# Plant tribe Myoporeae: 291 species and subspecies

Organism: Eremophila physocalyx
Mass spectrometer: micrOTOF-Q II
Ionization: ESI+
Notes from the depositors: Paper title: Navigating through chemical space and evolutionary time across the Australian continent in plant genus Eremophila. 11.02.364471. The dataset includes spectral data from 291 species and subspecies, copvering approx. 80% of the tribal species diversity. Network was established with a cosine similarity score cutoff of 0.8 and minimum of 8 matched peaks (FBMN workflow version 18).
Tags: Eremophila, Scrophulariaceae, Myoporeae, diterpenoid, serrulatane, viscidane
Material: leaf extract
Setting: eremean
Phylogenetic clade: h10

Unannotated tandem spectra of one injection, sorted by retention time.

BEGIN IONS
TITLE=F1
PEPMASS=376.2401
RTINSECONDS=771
125.0760 58
126.0552 57
208.1437 50
209.1287 447
210.1282 64
218.1242 153
218.1615 70
219.1174 61
275.1754 139
292.2003 866
293.1872 659
293.3119 61
294.1898 98
302.1837 999
303.1894 214
358.2459 202
359.2479 55
END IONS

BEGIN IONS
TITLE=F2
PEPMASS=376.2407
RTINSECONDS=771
57.0684 58
125.0688 46
208.1446 58
209.1277 366
210.1093 121
218.1273 89
219.1076 59
274.1866 60
275.1698 186
292.1987 779
293.1884 706
294.1811 161
302.1845 999
303.1864 271
343.2169 46
358.2469 280
END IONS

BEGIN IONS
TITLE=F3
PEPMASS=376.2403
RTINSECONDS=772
57.0714 44
208.1457 39
209.1278 216
210.1290 50
218.1373 80
275.1695 93
292.2005 538
293.1884 593
294.1884 103
302.1864 999
303.1880 175
358.2430 164
359.2476 47
END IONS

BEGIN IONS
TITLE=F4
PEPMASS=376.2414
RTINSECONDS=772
208.1450 63
209.1263 452
218.1314 158
219.1138 66
275.1727 145
292.2005 803
293.1885 717
294.1940 97
302.1830 999
303.1929 245
343.2318 54
358.2539 180
END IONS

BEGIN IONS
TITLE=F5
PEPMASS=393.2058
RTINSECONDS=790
95.0505 135
119.0839 112
133.1060 125
161.1304 51
175.1465 205
191.1456 203
201.1245 161
203.1363 54
219.1353 224
220.1375 63
246.2024 50
255.1585 75
259.2035 63
269.1920 78
297.1693 145
297.2214 66
298.1684 92
315.1883 52
376.2582 999
377.2638 228
END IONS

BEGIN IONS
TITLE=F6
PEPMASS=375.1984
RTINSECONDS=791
66.0521 84
67.0532 196
83.0494 676
95.0487 999
95.0852 116
96.0534 135
97.0592 83
99.0733 84
113.1078 86
119.0966 94
123.0627 106
133.0982 100
147.1385 88
161.0894 125
173.1542 96
175.1466 133
177.1295 100
187.1078 149
191.1417 177
201.1264 589
202.1352 115
215.1126 80
269.1842 109
292.1999 96
293.1844 212
297.1793 189
302.1819 88
315.1880 261
END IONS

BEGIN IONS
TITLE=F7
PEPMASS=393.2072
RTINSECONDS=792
83.0489 54
95.0487 329
107.0875 106
113.0970 67
119.0853 175
133.1010 264
141.0522 70
159.1157 72
163.0822 89
173.1290 115
175.1486 248
191.1420 684
192.1458 75
201.1275 516
209.1496 104
219.1367 557
233.1571 94
237.1474 109
251.1743 100
255.1563 148
256.1579 59
269.1951 57
297.1676 429
298.1833 74
315.1971 70
376.2579 999
377.2609 217
378.2658 97
END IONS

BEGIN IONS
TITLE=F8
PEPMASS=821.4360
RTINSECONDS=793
113.0950 320
114.1035 57
119.0843 69
175.1473 52
201.1244 187
202.1247 57
205.1673 97
231.1406 69
237.1612 48
245.1526 59
251.1652 54
263.1823 81
287.2003 54
297.1733 559
298.1824 75
309.1718 113
315.1956 317
323.1873 86
333.2086 247
334.2093 74
357.2086 221
358.2092 58
375.2173 999
376.2172 280
377.2330 75
393.2221 591
394.2305 223
411.2286 82
END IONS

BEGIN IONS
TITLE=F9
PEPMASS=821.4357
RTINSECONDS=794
113.0961 280
175.1450 93
175.1760 42
201.1296 103
203.1455 48
205.1579 74
219.1422 61
231.1371 54
236.2475 44
237.1450 60
237.1851 42
255.1566 43
269.1827 45
297.1781 432
298.1803 99
305.1986 47
309.1665 290
310.1619 50
315.1953 360
323.1870 89
333.2038 142
334.2193 50
357.2110 165
375.2149 999
376.2121 239
393.2284 508
394.2240 196
411.2420 72
END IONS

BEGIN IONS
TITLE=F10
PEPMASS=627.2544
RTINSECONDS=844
233.1521 999
234.1565 999
339.1206 895
END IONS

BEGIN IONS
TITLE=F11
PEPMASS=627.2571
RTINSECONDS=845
233.1616 999
314.1241 796
END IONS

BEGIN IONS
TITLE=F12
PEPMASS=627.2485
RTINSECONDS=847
211.0684 999
END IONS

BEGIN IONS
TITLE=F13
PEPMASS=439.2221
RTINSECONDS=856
59.0529 90
81.0681 195
95.0880 124
105.0715 246
107.0827 98
111.0416 352
117.0686 94
119.0864 74
125.0616 88
131.0855 115
133.1012 236
143.0868 178
145.1043 98
147.0820 88
161.0957 94
171.1113 89
173.0978 102
173.1331 107
187.1482 172
189.0897 186
198.1302 87
207.1041 85
215.1399 271
233.1543 999
234.1588 130
247.1458 92
375.2136 156
391.2250 90
END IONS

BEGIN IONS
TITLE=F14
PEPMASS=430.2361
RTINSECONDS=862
95.0937 68
119.0874 73
133.1005 49
135.0764 62
135.1180 71
157.0985 52
171.1347 71
173.1431 82
181.0842 120
187.1425 57
203.1043 69
215.1817 55
221.1150 60
233.1514 999
234.1555 296
413.2390 212
414.2609 52
END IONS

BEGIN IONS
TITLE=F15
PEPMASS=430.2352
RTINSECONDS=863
69.0324 67
107.0865 77
109.0988 50
119.0846 50
123.0806 57
131.0833 61
133.1075 67
135.1216 44
149.0898 49
177.0925 42
181.0860 104
187.1443 49
199.1107 70
215.1462 93
233.1539 999
234.1564 165
377.1857 42
413.2285 210
414.2242 98
END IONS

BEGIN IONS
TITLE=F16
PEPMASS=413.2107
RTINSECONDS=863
91.0568 68
93.0711 142
99.0421 58
105.0706 114
107.0829 102
111.0461 118
119.0848 79
131.0875 84
133.1063 74
135.0447 57
135.0774 86
145.0996 103
151.0659 66
153.0931 73
157.0939 136
159.0799 102
165.0925 66
173.0939 83
173.1292 75
181.0858 181
187.1461 142
189.1930 56
191.1136 79
209.1448 73
215.1529 155
217.1226 55
233.1521 999
234.1614 153
END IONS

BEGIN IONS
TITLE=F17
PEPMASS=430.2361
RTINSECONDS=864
81.0694 67
93.0750 37
107.0826 35
123.0789 52
131.0852 44
133.1053 77
145.0999 90
149.0987 37
173.0997 43
173.1314 39
181.0890 55
185.1005 36
187.1351 37
193.1271 37
215.1476 70
229.1163 45
233.1522 999
234.1499 199
259.2014 43
279.1737 37
353.2264 34
355.1955 34
380.8799 43
413.2326 163
414.2225 46
END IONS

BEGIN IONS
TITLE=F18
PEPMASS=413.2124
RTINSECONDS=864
81.0723 44
93.0682 62
95.0864 65
107.0799 44
108.0901 77
110.0705 43
111.0417 88
131.0828 45
133.1073 101
135.0770 72
135.1218 73
157.1083 109
159.1226 47
163.0744 112
173.0901 59
173.1319 113
177.0909 46
181.0840 54
183.1147 65
187.1430 57
189.1416 64
191.1037 55
203.1059 43
215.1418 111
217.1296 49
233.1530 999
234.1611 175
337.1643 46
END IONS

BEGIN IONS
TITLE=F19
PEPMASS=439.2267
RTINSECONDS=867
81.0682 202
95.0836 82
97.0622 78
107.0854 107
109.1031 73
111.0414 92
117.0699 70
119.0861 153
121.1018 101
131.0854 72
133.0999 187
135.1155 102
143.0840 87
145.1024 132
147.1175 129
151.0723 99
157.0953 82
161.0943 127
171.1212 80
173.1285 158
187.1446 229
189.0894 85
215.1488 123
229.1365 98
233.1530 999
234.1580 262
245.1438 83
375.2220 87
END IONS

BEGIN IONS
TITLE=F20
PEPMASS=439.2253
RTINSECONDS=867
91.0541 89
105.0722 116
107.0823 69
111.0426 120
131.0815 66
133.0682 74
133.1012 131
135.1161 86
143.0862 152
145.1003 170
149.0927 80
159.1190 100
161.0946 115
163.0967 62
169.0994 65
171.1229 75
173.1313 115
181.9873 62
187.1475 121
189.0952 97
199.1488 73
207.0991 103
219.1342 63
227.1305 64
229.1188 103
233.1545 999
234.1534 170
375.2328 78
END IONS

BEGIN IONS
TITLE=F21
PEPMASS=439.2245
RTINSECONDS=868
81.0690 92
93.0708 127
105.0765 117
107.0859 172
111.0450 90
119.0837 130
131.0828 83
133.1015 207
135.1157 151
143.0930 119
145.1068 199
157.1029 81
159.1170 87
161.0938 105
161.1276 80
165.0937 67
171.1198 126
187.1439 100
189.0892 123
207.1135 69
215.1449 108
221.1558 64
229.1178 73
233.1539 999
234.1567 196
349.2201 69
363.2291 72
393.2559 67
END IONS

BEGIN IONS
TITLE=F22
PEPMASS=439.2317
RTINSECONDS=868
81.0720 102
91.0526 79
93.0730 106
95.0861 132
105.0679 134
107.0463 82
107.0886 96
109.1052 94
111.0437 228
131.0867 144
133.0998 182
135.1194 85
147.1169 83
151.0749 85
161.0975 132
165.0853 144
171.1131 97
173.1369 122
174.0936 75
187.1403 77
189.0892 112
207.0991 124
215.1511 119
229.1199 130
233.1544 999
234.1614 237
394.2473 96
409.2311 74
END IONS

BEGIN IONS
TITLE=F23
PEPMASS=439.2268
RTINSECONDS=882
81.0653 66
93.0706 79
105.0668 64
107.0842 90
109.0991 69
119.0824 81
131.0824 68
133.0620 68
133.1001 147
135.1149 110
143.0831 75
145.1013 81
151.0754 76
159.1160 93
161.0944 100
165.0816 86
173.1375 98
177.0959 65
183.1138 67
187.1459 101
189.0915 155
209.1277 81
211.1076 75
215.1424 81
233.1526 999
234.1588 266
269.1487 62
375.2511 91
END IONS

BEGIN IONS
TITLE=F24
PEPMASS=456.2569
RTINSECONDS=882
79.0538 69
95.0940 41
111.0867 39
115.0587 40
133.1009 67
145.0994 91
146.0995 43
161.0923 43
166.1113 43
171.1105 63
177.0920 42
185.0915 39
189.0889 100
207.1168 43
211.1099 45
215.1441 105
229.1225 40
233.1528 999
234.1553 174
239.1699 39
243.1341 47
355.2359 51
375.2372 42
393.2421 61
394.2288 47
421.2393 43
439.2538 68
END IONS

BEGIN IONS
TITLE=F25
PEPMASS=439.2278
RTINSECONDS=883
93.0682 57
95.0882 85
105.0705 60
107.0862 65
111.0413 75
119.0883 81
133.1010 111
135.1145 105
143.0853 67
145.1019 144
147.0817 56
147.1119 79
151.0760 58
157.0970 146
159.1167 60
161.0997 113
165.0884 61
171.0737 73
173.0963 89
173.1322 106
187.1460 101
189.0914 110
203.1040 57
209.1293 57
215.1440 162
229.1384 94
233.1530 999
234.1550 160
END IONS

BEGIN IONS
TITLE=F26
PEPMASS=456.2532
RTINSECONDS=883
95.0846 54
123.0753 50
139.1076 55
143.0787 65
145.1009 58
147.1129 77
157.1000 57
165.0876 53
171.0739 49
174.1523 54
189.0892 102
215.1380 87
217.1289 74
233.1539 999
233.2273 66
234.1575 106
235.1526 74
360.1870 58
375.2282 77
403.2354 49
409.2461 49
421.2559 46
439.2474 54
END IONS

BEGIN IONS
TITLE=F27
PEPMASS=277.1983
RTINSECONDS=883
67.0534 196
69.0690 136
77.0378 130
79.0536 812
81.0691 305
83.0846 142
91.0547 191
92.0542 59
93.0699 999
94.0728 132
95.0478 52
95.0825 149
96.0972 46
105.0700 89
107.0861 609
109.0937 56
119.0826 115
121.1008 276
122.1634 45
133.0985 107
133.1442 45
135.1152 302
149.1557 50
171.1090 50
229.9196 50
END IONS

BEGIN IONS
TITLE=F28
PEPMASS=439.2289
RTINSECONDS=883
91.0590 72
95.0884 67
105.0742 60
107.0854 95
111.0442 68
119.0893 85
121.0613 52
121.0990 95
131.0831 70
133.1018 213
143.0826 125
145.1016 98
147.0879 61
147.1228 68
161.0927 101
165.0888 66
173.1250 118
177.0898 68
183.1423 57
187.1479 131
189.0963 122
203.1344 55
207.1011 84
209.1268 68
215.1425 77
233.1525 999
234.1544 204
364.2134 55
END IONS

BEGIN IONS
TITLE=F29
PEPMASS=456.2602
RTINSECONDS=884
81.0707 88
93.0709 62
107.0884 87
111.0444 76
119.0864 119
133.0991 175
135.0875 64
145.0970 72
148.1246 58
159.1077 69
161.0977 88
165.0862 106
189.0921 82
203.0983 84
207.1083 76
215.1319 62
219.1257 60
229.1133 62
233.1540 999
234.1570 214
235.1485 63
247.1275 64
363.2222 64
375.2234 82
376.2461 95
390.9504 60
439.2514 91
439.3470 64
END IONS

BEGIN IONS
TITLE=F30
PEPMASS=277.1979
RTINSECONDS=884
67.0548 200
68.0575 44
69.0702 83
77.0384 121
79.0535 685
81.0693 273
83.0838 77
91.0536 288
93.0705 999
94.0709 152
95.0847 210
105.0691 117
107.0840 450
108.0851 45
109.0632 65
109.1023 129
119.0802 50
120.0878 53
121.0998 482
122.1045 49
123.0820 68
129.0697 50
133.1017 84
135.1171 280
136.1490 46
145.0971 49
147.1189 64
149.1300 95
END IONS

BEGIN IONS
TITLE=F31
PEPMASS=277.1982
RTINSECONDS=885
67.0546 183
69.0684 224
77.0397 232
79.0535 949
80.0561 57
81.0408 57
81.0696 398
83.0856 208
91.0550 347
93.0702 999
94.0697 102
95.0517 50
95.0846 192
105.0707 157
107.0837 647
108.0853 52
109.1002 112
110.1022 65
119.0869 125
121.1007 434
131.0867 57
133.0977 177
134.1010 68
135.1173 314
136.1184 67
145.1289 49
147.1251 64
149.1307 60
END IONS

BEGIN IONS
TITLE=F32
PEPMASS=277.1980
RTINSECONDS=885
67.0557 144
69.0721 83
77.0409 164
79.0548 600
80.0584 37
81.0689 262
83.0824 107
91.0539 270
93.0713 999
94.0747 99
95.0851 224
96.0887 55
97.0641 49
97.1074 48
105.0411 42
105.0686 118
105.1070 44
107.0854 358
109.0992 161
119.0816 102
121.1002 279
133.0988 81
135.1144 234
143.1035 40
149.1330 43
150.1527 46
161.1329 42
206.1603 39
END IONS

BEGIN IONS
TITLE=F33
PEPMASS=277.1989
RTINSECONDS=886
67.0547 212
69.0703 195
77.0377 132
79.0543 736
80.0577 81
81.0698 258
83.0499 44
83.0835 57
91.0541 291
93.0695 999
94.0725 62
95.0854 209
105.0695 287
107.0848 466
108.0842 68
109.1006 121
119.0817 191
121.1010 262
133.1007 104
135.1147 383
143.0877 44
149.1388 75
171.1113 39
216.1751 42
END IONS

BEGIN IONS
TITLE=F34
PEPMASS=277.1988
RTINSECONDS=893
67.0552 169
69.0677 200
77.0381 166
79.0539 676
80.0638 65
81.0697 295
82.0756 67
83.0852 83
91.0534 444
93.0703 999
94.0726 132
95.0845 273
105.0707 140
107.0857 370
108.0918 50
109.1030 126
119.0827 155
121.1029 237
122.0994 76
131.0842 89
133.0988 89
135.1156 238
149.1314 68
END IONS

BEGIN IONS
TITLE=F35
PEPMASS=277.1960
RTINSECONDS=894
67.0541 268
69.0704 96
77.0412 89
79.0542 579
81.0682 142
83.0848 87
91.0556 168
92.0554 73
93.0696 999
94.0758 75
95.0861 130
96.1152 44
97.0673 48
97.0998 75
105.0648 129
107.0877 229
108.0866 53
109.1063 43
119.0823 107
121.0997 333
128.0673 37
133.1009 59
135.1178 152
136.1172 93
145.0988 48
149.1317 141
157.0969 40
159.1047 40
END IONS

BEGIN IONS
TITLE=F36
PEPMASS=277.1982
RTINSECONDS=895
65.0392 45
67.0540 233
69.0697 101
71.0520 46
77.0377 86
79.0538 561
80.0559 78
81.0696 180
83.0844 92
91.0554 212
91.0924 58
92.0898 46
93.0706 999
94.0733 101
95.0857 149
105.0487 58
105.0701 196
107.0845 617
109.1045 63
119.0840 182
121.1007 427
122.1017 47
123.1175 51
133.1003 68
135.1162 218
136.1197 42
147.1127 68
149.1303 117
END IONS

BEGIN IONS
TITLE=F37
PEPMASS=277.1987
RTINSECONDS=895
67.0548 355
69.0698 87
77.0369 176
79.0548 788
80.0616 79
81.0691 300
83.0832 48
91.0528 307
92.0578 62
93.0706 999
94.0744 73
95.0840 185
97.0641 55
97.1011 61
105.0681 203
107.0847 556
109.1025 149
119.0871 120
121.1007 380
128.0854 55
133.1030 98
135.1180 340
145.0971 58
149.1329 54
215.2005 54
END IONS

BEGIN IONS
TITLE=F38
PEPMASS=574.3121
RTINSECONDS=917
194.8153 51
199.1805 62
233.1518 999
234.1532 150
242.1567 48
247.1314 50
253.1824 60
271.1557 70
307.1455 47
340.2183 50
381.2031 68
399.2173 946
400.2281 194
461.2630 71
461.3520 45
479.2806 62
497.3177 62
END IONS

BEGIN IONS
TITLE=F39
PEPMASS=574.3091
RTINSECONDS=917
197.1233 54
217.1229 71
233.1514 999
234.1572 210
247.1371 129
339.1828 73
363.2121 53
381.2029 87
399.2139 716
400.2178 184
400.2729 108
405.4519 51
430.1783 51
477.7449 47
479.2970 73
541.2895 49
END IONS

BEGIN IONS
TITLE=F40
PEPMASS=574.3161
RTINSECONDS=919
161.0897 50
165.0707 48
229.1180 57
233.1530 999
234.1593 170
265.0923 52
318.7656 64
339.1827 51
381.1989 109
382.2055 53
399.2149 686
400.2191 266
458.0102 59
479.2814 66
497.3281 61
END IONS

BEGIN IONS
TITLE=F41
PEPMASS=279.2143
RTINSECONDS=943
67.0536 556
68.0548 92
69.0798 60
81.0695 772
83.0486 53
93.0675 64
95.0857 999
96.0904 76
105.0681 42
107.0851 65
109.1021 150
121.1041 56
123.1160 98
124.1178 48
131.0852 45
133.1047 42
135.1186 65
137.1287 54
173.1316 42
195.1330 44
END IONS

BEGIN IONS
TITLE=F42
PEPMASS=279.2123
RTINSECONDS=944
65.0395 55
67.0545 623
68.0571 99
69.0689 74
71.0499 39
77.0360 31
79.0543 194
81.0704 999
82.0742 50
93.0688 79
95.0867 563
96.0897 77
105.0685 43
107.0846 73
109.0999 280
121.1024 53
123.1165 118
131.0888 56
135.1165 34
137.1302 31
149.1269 81
END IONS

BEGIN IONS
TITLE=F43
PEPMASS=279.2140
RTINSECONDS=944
65.0376 37
67.0544 929
68.0572 57
69.0682 87
79.0534 83
81.0698 999
82.0705 57
83.0543 34
85.0636 92
93.0698 62
95.0856 895
96.0873 124
99.0820 49
105.0672 37
107.0848 51
109.1032 180
110.1088 34
117.0742 31
119.0849 37
121.0979 90
123.1199 76
135.1162 66
136.1166 34
137.1322 58
149.1290 35
151.1490 41
END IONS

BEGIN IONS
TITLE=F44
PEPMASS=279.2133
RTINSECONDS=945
65.0373 53
67.0538 917
69.0690 80
71.0556 33
79.0564 103
81.0701 999
82.0719 113
83.0837 92
85.0680 44
91.0546 118
93.0699 179
95.0848 851
96.0892 59
105.0697 36
107.0854 99
109.0996 426
119.0850 31
121.1006 88
123.0813 45
123.1171 128
135.0829 59
135.1167 63
136.0885 37
137.1334 74
145.1195 47
147.1099 45
159.1168 38
173.1319 46
END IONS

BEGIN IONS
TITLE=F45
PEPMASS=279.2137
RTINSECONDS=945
65.0370 32
67.0541 968
68.0566 37
69.0699 108
79.0522 154
81.0688 999
82.0728 51
83.0860 32
93.0410 35
93.0692 169
95.0852 855
96.0879 55
105.0701 57
107.0839 109
109.0655 39
109.1008 240
110.1032 39
111.0408 33
121.0993 88
123.0840 35
123.1156 171
124.1213 31
131.0887 46
135.1163 88
147.1134 35
149.1286 36
161.1351 29
165.0789 36
END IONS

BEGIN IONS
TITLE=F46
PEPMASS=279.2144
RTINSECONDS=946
65.0413 48
67.0541 945
68.0594 53
69.0679 49
79.0557 145
81.0697 999
82.0707 80
83.0825 41
91.0560 56
93.0713 129
95.0859 847
96.0907 55
97.0621 31
105.0672 74
107.0856 83
109.1015 281
110.0752 33
117.0707 43
121.1025 110
123.1169 112
131.0856 65
135.1161 88
137.1311 82
147.1224 52
149.0965 34
153.0877 35
159.1137 62
173.1408 43
END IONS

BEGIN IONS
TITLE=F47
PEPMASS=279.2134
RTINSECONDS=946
65.0388 32
67.0535 999
68.0569 33
69.0705 75
79.0544 168
81.0705 908
82.0745 93
83.0855 73
85.0639 31
91.0543 57
93.0700 129
95.0857 835
96.0915 94
99.0816 23
107.0846 151
109.0661 49
109.1010 254
117.0698 28
119.0853 30
121.1023 72
123.1160 106
130.0691 25
131.0867 44
133.1012 33
135.1174 41
137.1308 98
149.1281 38
173.1444 34
END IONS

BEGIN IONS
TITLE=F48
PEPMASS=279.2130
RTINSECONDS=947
67.0543 787
68.0555 43
69.0700 49
79.0540 121
81.0695 995
82.0705 60
83.0863 81
91.0535 37
93.0701 123
95.0851 999
96.0867 120
97.0603 24
97.1040 52
105.0728 53
107.0837 74
109.0615 53
109.1005 274
110.1060 28
121.1007 52
123.1152 123
127.0755 29
131.0882 26
135.1172 78
137.1302 37
145.1008 28
147.1137 32
149.1315 44
173.1272 29
END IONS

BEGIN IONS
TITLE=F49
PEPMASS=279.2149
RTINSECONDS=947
65.0389 27
67.0540 781
68.0580 25
69.0706 35
79.0539 118
81.0695 999
82.0721 73
83.0853 32
85.0657 33
91.0560 42
93.0711 106
95.0858 846
96.0894 33
97.0676 29
107.0872 102
109.0664 39
109.1005 247
110.1015 25
117.0768 28
121.1022 46
123.1153 61
131.0896 39
135.1174 50
137.1294 64
145.0982 44
147.1187 30
149.1293 32
173.1310 59
END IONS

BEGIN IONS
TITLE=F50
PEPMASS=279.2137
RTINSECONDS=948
67.0535 704
68.0562 86
69.0673 43
79.0538 110
81.0696 999
82.0743 39
83.0802 52
93.0693 109
95.0852 616
96.0880 53
97.1035 31
105.0702 31
107.0837 98
109.1003 181
111.0752 29
119.0856 31
121.1005 62
122.1072 22
123.1152 154
131.0819 64
135.1157 44
136.1159 24
137.1337 60
145.1017 37
149.1273 35
159.1186 45
163.1458 29
173.1318 57
END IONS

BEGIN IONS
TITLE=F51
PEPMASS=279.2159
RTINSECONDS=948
67.0542 875
68.0592 37
69.0684 80
79.0530 102
80.0542 27
81.0695 999
82.0720 80
83.0845 85
85.0628 43
87.0839 31
91.0649 38
93.0702 131
95.0857 850
96.0881 93
105.0664 59
107.0841 127
109.1006 267
110.1055 34
121.0998 66
123.1180 96
131.0839 57
135.1156 97
137.1312 44
147.1142 44
149.1302 30
159.1165 43
163.1128 33
173.1238 46
END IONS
